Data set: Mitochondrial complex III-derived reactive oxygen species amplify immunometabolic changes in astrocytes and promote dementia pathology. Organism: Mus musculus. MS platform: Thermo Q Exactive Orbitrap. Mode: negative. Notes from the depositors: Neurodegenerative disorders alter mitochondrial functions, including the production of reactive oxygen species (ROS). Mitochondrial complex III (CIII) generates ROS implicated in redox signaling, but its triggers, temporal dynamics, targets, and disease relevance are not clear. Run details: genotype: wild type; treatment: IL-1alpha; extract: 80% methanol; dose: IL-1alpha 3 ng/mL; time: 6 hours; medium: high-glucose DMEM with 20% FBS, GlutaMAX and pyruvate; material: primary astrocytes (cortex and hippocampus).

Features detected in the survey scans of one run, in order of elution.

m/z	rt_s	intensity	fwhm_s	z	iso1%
412.058	510	3.4e4	14	-	-
176.056	510	2.9e4	14	-	-
130.039	510	2.7e4	23	-	-
136.051	510	2.6e4	36	-	-
201.010	510	2.4e4	11	-	-
170.082	510	2.3e4	9	-	-
236.992	512	3.4e5	94	-	-
345.034	512	2.4e5	56	-	-
143.991	512	2.3e5	28	-	-
379.003	512	1.7e5	42	1	35
346.011	512	1.0e5	19	1	37
201.016	512	9.6e4	43	-	-
486.050	512	5.8e4	23	-	-
238.989	512	5.8e4	61	-	-
368.006	512	4.9e4	28	-	-
206.974	512	4.3e4	18	-	-
128.030	512	3.3e4	25	-	-
292.029	512	2.7e4	14	-	-
510.016	512	2.5e4	9	-	-
488.047	512	2.4e4	18	-	-
214.022	513	1.5e5	18	-	-
426.041	513	1.0e5	29	-	-
205.000	513	4.8e4	21	-	-
461.007	513	2.4e4	16	-	-
210.025	513	2.3e4	13	-	-
236.003	514	8.9e4	14	-	-
201.017	514	8.8e4	20	-	-
427.036	514	8.0e4	29	-	-
237.992	514	5.9e4	52	-	-
428.014	514	5.0e4	16	-	-
567.051	514	4.9e4	19	-	-
254.948	514	3.8e4	81	-	-
509.040	514	3.4e4	23	-	-
673.015	514	2.6e4	15	-	-
653.020	514	2.4e4	14	-	-
485.048	516	1.2e5	26	-	-
487.045	516	5.4e4	23	-	-
320.971	516	5.3e4	48	-	-
346.036	516	4.7e4	55	-	-
141.012	516	3.2e4	90	-	-
